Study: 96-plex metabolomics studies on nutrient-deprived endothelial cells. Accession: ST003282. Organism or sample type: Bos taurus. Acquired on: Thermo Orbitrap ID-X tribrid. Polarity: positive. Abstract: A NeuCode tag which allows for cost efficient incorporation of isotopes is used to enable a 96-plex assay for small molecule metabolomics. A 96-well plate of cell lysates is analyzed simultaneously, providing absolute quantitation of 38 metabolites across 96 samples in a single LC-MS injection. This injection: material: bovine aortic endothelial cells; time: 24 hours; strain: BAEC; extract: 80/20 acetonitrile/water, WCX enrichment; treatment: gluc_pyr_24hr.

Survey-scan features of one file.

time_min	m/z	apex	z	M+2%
9.33	296.300	1.0e5	-	-
9.35	213.126	7.4e5	-	-
9.35	217.151	4.1e5	-	-
9.35	210.223	1.7e5	-	-
9.35	299.363	2.7e5	-	-
9.35	297.355	1.8e5	-	-
9.35	301.262	1.7e5	-	-
9.35	294.288	1.1e5	-	-
9.36	212.235	9.7e5	-	-
9.36	298.278	2.1e5	-	-
9.36	299.260	1.4e5	-	-
9.36	292.313	9.9e4	-	-
9.38	211.119	7.7e5	-	-
9.38	212.241	5.2e5	-	-
9.38	295.351	2.6e5	-	-
9.40	215.261	2.3e5	-	-
9.40	216.267	1.7e5	-	-
9.40	296.248	1.5e5	-	-
9.41	213.253	8.1e5	-	-
9.41	214.249	4.8e5	-	-
9.41	215.222	1.3e5	-	-
9.41	296.264	1.5e5	-	-
9.43	209.211	6.6e5	1	30
9.43	215.266	6.3e5	1	-
9.43	212.226	5.0e5	-	-
9.43	212.230	2.0e5	-	-
9.43	208.186	1.9e5	-	-
9.43	217.228	1.8e5	-	-
9.43	293.336	7.4e5	-	-
9.43	298.357	3.9e5	-	-
9.43	300.302	1.2e5	-	-
9.43	300.273	1.2e5	-	-
9.43	298.371	1.2e5	-	-
9.45	211.223	5.8e5	-	-
9.45	212.237	5.2e5	-	-
9.45	211.232	4.9e5	-	-
9.45	215.256	3.0e5	-	-
9.45	217.237	2.4e5	-	-
9.45	213.236	2.1e5	-	-
9.45	212.208	1.0e5	-	-
9.45	296.347	2.6e5	-	-
9.45	301.375	1.6e5	-	-
9.45	297.356	1.6e5	-	-
9.47	215.267	7.1e5	1	-
9.47	212.257	6.9e5	-	-
9.47	208.223	6.6e5	-	-
9.47	207.219	1.9e5	-	-
9.47	216.106	1.8e5	-	-
9.47	214.215	1.7e5	-	-
9.47	293.330	4.0e5	1	-
9.47	301.301	1.3e5	-	-
9.47	301.282	1.0e5	-	-
9.47	293.200	1.0e5	-	-
9.47	293.300	1.0e5	-	-
9.48	209.210	7.1e5	-	-
9.48	217.237	2.5e5	-	-
9.48	216.147	9.6e4	-	-
9.48	296.359	2.4e5	-	-
9.48	298.371	2.3e5	-	-
9.48	298.307	1.7e5	-	-
9.48	296.301	1.3e5	-	-
9.50	213.269	1.5e5	-	-
9.50	295.349	4.4e5	-	-
9.50	302.385	2.9e5	-	-
9.50	298.325	1.2e5	-	-
9.52	207.211	8.9e5	-	-
9.52	215.144	6.1e5	-	-
9.52	211.208	1.4e5	-	-
9.52	300.291	4.7e5	-	-
9.52	293.330	4.6e5	-	-
9.52	299.363	4.3e5	1	-
9.52	292.333	4.3e5	-	-
9.52	298.357	3.8e5	-	-
9.52	298.361	1.7e5	-	-
9.52	299.260	1.1e5	-	-
9.54	213.126	5.3e5	-	-
9.54	215.219	1.2e5	-	-
9.54	217.228	1.2e5	-	-
9.54	293.340	3.7e5	-	-
9.54	298.307	1.3e5	-	-
9.54	292.313	9.9e4	-	-
9.55	207.213	3.7e5	-	-
9.55	214.256	3.5e5	1	-
9.55	213.239	3.0e5	-	-
9.55	209.205	1.3e5	-	-
9.55	299.374	3.3e5	-	-
9.55	297.355	1.3e5	-	-
9.55	299.277	1.0e5	-	-
9.57	209.196	6.5e5	-	-
9.57	209.211	3.6e5	-	-
9.57	302.385	3.7e5	-	-
9.57	297.265	2.7e5	-	-
9.57	301.390	1.3e5	-	-
9.59	213.158	3.0e5	1	-
9.59	299.288	9.8e4	-	-
9.59	291.318	9.7e4	-	-
9.61	212.226	1.6e5	-	-
9.61	296.301	1.1e5	-	-
9.62	211.250	5.2e5	-	-
9.62	212.240	2.0e5	-	-
9.62	299.363	3.6e5	1	-
9.62	298.357	3.5e5	-	-
9.62	301.289	2.4e5	-	-
9.62	298.334	1.1e5	1	-
9.64	298.307	1.2e5	-	-
9.64	301.352	1.2e5	-	-
9.64	300.273	9.6e4	-	-
9.66	210.232	4.8e5	-	-
9.66	299.364	3.4e5	-	-
9.68	211.208	2.6e5	-	-
9.68	210.234	1.6e5	-	-
9.68	210.226	1.5e5	-	-
9.68	298.371	4.6e5	-	-
9.68	293.331	3.6e5	-	-
9.68	298.357	3.1e5	-	-
9.68	301.390	2.0e5	1	-
9.68	296.248	1.2e5	-	-
9.68	299.283	1.2e5	1	45
9.68	300.346	1.0e5	-	-
9.68	291.318	9.9e4	-	-
9.69	211.235	4.6e5	-	-
9.69	217.237	2.1e5	-	-
9.69	208.222	1.5e5	-	-
9.69	207.216	1.5e5	-	-
9.69	216.106	1.3e5	-	-
9.69	211.013	1.1e5	-	-
9.69	210.244	1.0e5	-	-
9.69	302.385	5.6e5	-	-
9.69	299.375	4.6e5	-	-
9.69	300.384	2.5e5	-	-
9.69	293.340	2.4e5	-	-
9.69	294.340	2.3e5	-	-
9.69	298.362	2.1e5	1	25
9.69	294.312	9.7e4	-	-
9.71	209.220	5.8e5	-	-
9.71	208.192	5.3e5	-	-
9.71	208.190	1.1e5	-	-
9.71	299.277	3.5e5	-	-
9.71	298.274	1.2e5	-	-
9.73	210.248	2.6e5	-	-
9.73	208.204	1.7e5	-	-
9.74	209.219	6.6e5	-	-
9.74	216.141	5.0e5	-	-
9.74	211.238	4.0e5	-	-
9.74	212.260	3.6e5	-	-
9.74	211.254	2.6e5	-	-
9.74	298.362	1.8e5	-	-
9.74	300.286	9.7e4	-	-
9.76	295.343	2.3e5	-	-
9.76	292.333	1.8e5	-	-
9.76	296.359	1.8e5	-	-
9.76	298.334	1.4e5	-	-
9.76	296.319	9.7e4	-	-
9.78	210.199	9.7e4	-	-
9.78	293.330	2.9e5	-	-
9.78	292.321	2.1e5	-	-
9.80	211.208	3.4e5	-	-
9.80	215.257	1.0e5	-	-
9.80	298.357	1.8e5	-	-
9.81	208.216	8.0e5	-	-
9.81	207.211	2.2e5	-	-
9.81	300.385	3.1e5	-	-
9.81	299.363	2.4e5	-	-
9.81	294.339	1.8e5	-	-
9.83	300.386	2.3e5	-	-
9.83	294.235	1.8e5	-	-
9.83	301.277	1.7e5	-	-
9.83	295.217	1.2e5	-	-
9.83	296.291	1.1e5	-	-
9.85	210.231	2.1e5	-	-
9.85	214.259	1.1e5	-	-
9.85	295.351	2.6e5	-	-
9.85	298.235	2.0e5	-	-
9.85	298.263	1.8e5	-	-
9.85	297.229	1.2e5	-	-
9.85	296.347	1.1e5	-	-
9.87	213.126	5.6e5	-	-
9.87	216.141	5.4e5	1	-
9.87	213.120	1.2e5	-	-
9.87	216.106	1.0e5	-	-
9.87	300.261	7.7e5	-	-
9.87	296.236	3.6e5	-	-
9.87	293.336	2.5e5	-	-
9.87	295.217	2.3e5	-	-
9.87	300.248	2.1e5	1	-
9.87	297.238	1.8e5	1	45
9.87	300.242	9.8e4	-	-
9.88	211.119	7.0e5	-	-
9.88	215.144	6.4e5	1	12
9.88	211.208	3.6e5	1	-
9.88	217.151	3.3e5	-	-
9.88	213.252	2.5e5	-	-
9.88	299.262	3.6e5	-	-
9.88	296.241	2.8e5	-	-
9.88	297.251	2.4e5	-	-
9.88	293.220	2.1e5	-	-
9.88	298.236	2.1e5	-	-
9.88	297.231	1.3e5	-	-
9.88	298.254	1.2e5	-	-
9.88	293.205	1.1e5	-	-
9.90	211.250	1.9e5	-	-
9.90	217.237	1.3e5	-	-
9.90	295.233	6.2e5	-	-
9.90	294.223	4.3e5	1	36
9.90	299.375	3.2e5	-	-
9.90	297.245	2.7e5	1	22
9.90	294.213	2.4e5	-	-
9.90	295.288	1.9e5	-	-
9.90	294.212	1.9e5	-	-
9.90	299.260	1.8e5	-	-
9.90	297.252	1.7e5	-	-
9.90	293.217	1.7e5	-	-
9.90	295.218	1.7e5	-	-
9.90	299.269	1.7e5	-	-
9.90	298.257	1.2e5	-	-
9.90	292.267	1.2e5	1	-
9.92	213.126	6.3e5	-	-
9.92	207.186	5.8e5	-	-
9.92	209.219	4.9e5	1	-
9.92	210.242	1.1e5	-	-
9.92	295.241	4.3e5	1	-
9.92	296.242	4.1e5	-	-
9.92	295.220	1.1e5	-	-
9.94	216.269	3.2e5	1	-
9.94	215.263	2.7e5	1	8
9.94	208.213	2.3e5	-	-
9.94	210.231	1.9e5	-	-
9.94	211.247	1.2e5	-	-
9.94	210.244	1.1e5	-	-
9.94	209.211	1.0e5	-	-
9.94	293.232	6.5e5	-	-
9.94	300.268	5.9e5	-	-
9.94	297.254	2.4e5	-	-
9.94	293.226	1.1e5	-	-
9.95	217.278	9.6e5	-	-
9.95	212.251	2.5e5	-	-
9.95	211.235	1.5e5	-	-
9.95	210.225	1.3e5	-	-
9.95	211.238	1.1e5	-	-
9.95	295.233	5.5e5	-	-
9.95	294.226	2.5e5	-	-
9.95	295.289	1.4e5	-	-
9.95	293.223	1.0e5	-	-
9.97	299.263	5.7e5	-	-
9.97	300.267	5.4e5	-	-
9.97	293.330	1.9e5	-	-
9.97	299.269	1.8e5	-	-
9.97	302.235	1.2e5	-	-
9.99	216.137	2.5e5	-	-
9.99	217.146	1.8e5	-	-
9.99	300.384	1.1e5	-	-
10.01	297.278	1.2e5	-	-
10.02	243.297	1.3e5	-	-
10.04	299.264	2.4e5	-	-
10.04	298.362	1.4e5	-	-
10.04	293.331	1.1e5	-	-
10.04	292.333	1.1e5	-	-
10.07	208.202	1.5e5	-	-
10.07	211.209	1.5e5	-	-
10.08	242.161	4.3e5	-	-
10.08	243.233	2.8e5	-	-
10.08	244.300	1.6e5	-	-
10.09	294.277	1.7e5	-	-
10.09	293.268	1.5e5	-	-
10.12	245.306	9.7e4	-	-
10.14	293.331	1.0e5	-	-
10.17	245.243	4.2e5	-	-
10.24	292.241	1.1e5	-	-
10.27	293.218	2.5e5	1	-
10.27	292.239	9.6e4	-	-
10.29	296.314	1.2e5	1	5
10.33	238.305	1.0e5	-	-
10.34	293.330	9.9e4	-	-
10.38	235.239	3.0e5	-	-
10.41	293.330	1.3e5	-	-
10.41	295.319	9.8e4	-	-
10.41	239.289	1.2e5	1	-
10.43	295.343	9.8e4	-	-
10.45	297.331	1.3e5	-	-
10.45	295.317	1.0e5	-	-
10.45	299.340	1.0e5	1	-
10.45	237.282	1.2e5	-	-
10.45	244.245	1.1e5	-	-
10.47	238.305	1.5e5	-	-
10.48	213.169	2.8e5	-	-
10.48	210.221	2.1e5	-	-
10.50	299.131	1.7e5	1	60
10.50	243.237	7.4e5	-	-
10.50	244.239	6.3e5	-	-
10.50	242.233	4.5e5	-	-
10.50	237.274	1.4e5	-	-
10.50	236.242	1.2e5	-	-
10.51	212.116	6.4e5	-	-
10.51	211.119	3.9e5	-	-
10.51	211.247	2.1e5	-	-
10.51	215.251	1.9e5	-	-
10.53	302.308	1.7e5	-	-
10.53	302.306	9.6e4	-	-
10.54	216.141	4.3e5	-	-
10.54	219.169	2.5e5	-	-
10.54	210.241	2.0e5	1	68
10.55	245.242	6.6e5	-	-
10.55	243.264	3.9e5	-	-
10.55	244.246	3.3e5	-	-
10.55	245.249	1.8e5	-	-
10.55	244.257	9.8e4	-	-
10.56	213.126	6.0e5	-	-
10.56	217.151	2.7e5	-	-
10.56	209.238	1.3e5	-	-
10.56	209.241	1.2e5	-	-
10.58	293.330	1.9e5	-	-
10.58	240.246	6.6e5	-	-
10.58	240.198	6.1e5	1	-
10.58	239.240	5.8e5	-	-
10.58	244.236	5.6e5	-	-
10.58	245.245	2.5e5	-	-
10.58	236.251	1.9e5	-	-
10.58	245.252	1.7e5	-	-
10.58	235.222	1.1e5	-	-
10.58	242.246	9.8e4	-	-
10.59	215.144	4.1e5	-	-
10.59	215.260	2.0e5	1	-
10.59	219.246	1.2e5	-	-
10.59	209.220	1.2e5	-	-
10.59	217.234	1.1e5	-	-
10.60	295.343	2.4e5	-	-
10.60	292.327	2.0e5	-	-
10.60	240.247	9.0e5	-	-
10.60	239.243	7.3e5	-	-
10.60	237.229	6.7e5	1	13
10.60	238.236	6.5e5	-	-
10.60	236.223	5.4e5	-	-
10.60	242.223	4.8e5	-	-
10.60	243.229	4.0e5	-	-
10.60	243.227	3.7e5	-	-
10.60	242.220	3.6e5	-	-
10.60	241.252	3.3e5	-	-
10.60	243.252	3.3e5	-	-
10.60	243.233	2.6e5	-	-
10.60	235.248	2.5e5	-	-
10.60	242.207	2.5e5	-	-
10.60	240.242	2.3e5	-	-
10.60	240.233	2.1e5	-	-
10.60	244.220	1.5e5	-	-
10.60	237.277	1.3e5	-	-
10.60	242.204	1.2e5	-	-
10.60	242.250	1.2e5	-	-
10.60	244.274	1.2e5	-	-
10.60	242.213	1.1e5	-	-
10.60	238.239	1.0e5	-	-
10.61	212.116	7.9e5	-	-
10.61	214.123	2.3e5	-	-
10.61	212.241	1.8e5	-	-
10.61	214.245	1.8e5	-	-
10.61	216.226	1.4e5	-	-
10.61	219.252	1.2e5	-	-
10.61	216.230	1.1e5	-	-
10.61	211.132	1.1e5	-	-
10.63	301.275	4.0e5	-	-
10.63	300.255	2.9e5	-	-
10.63	237.240	6.4e5	-	-
10.63	236.221	5.5e5	1	-
10.63	237.227	5.2e5	-	-
10.63	245.239	4.0e5	-	-
10.63	242.287	1.1e5	-	-
10.64	213.126	5.2e5	-	-
10.64	211.238	1.9e5	-	-
10.64	211.235	1.1e5	-	-
10.66	292.333	5.1e5	1	-
10.66	302.278	4.3e5	-	-
10.66	294.339	3.3e5	-	-
10.66	293.336	2.7e5	-	-
10.66	299.249	2.7e5	-	-
10.66	301.259	1.1e5	-	-
10.66	294.695	1.0e5	-	-
10.66	240.253	7.7e5	-	-
10.66	238.246	2.5e5	-	-
10.66	237.237	1.7e5	-	-
10.66	239.262	1.4e5	-	-
10.66	236.231	1.2e5	-	-
10.66	239.265	1.1e5	-	-
10.66	237.277	1.1e5	-	-
10.66	243.259	1.1e5	-	-
10.67	218.240	2.5e5	-	-
10.67	219.176	1.8e5	-	-
10.68	292.328	1.7e5	-	-
10.68	291.676	1.5e5	2	-
10.68	294.198	1.2e5	-	-
10.68	292.689	1.2e5	2	-
10.68	300.252	1.1e5	-	-
10.68	236.233	4.0e5	-	-
10.68	238.249	3.7e5	-	-
10.68	244.257	2.1e5	-	-
10.68	235.251	1.2e5	-	-
10.68	244.268	1.2e5	-	-
10.69	214.154	5.1e5	1	-
10.69	217.249	2.6e5	-	-
10.69	219.249	1.0e5	-	-
10.71	292.333	4.4e5	-	-
10.71	242.271	3.0e5	-	-
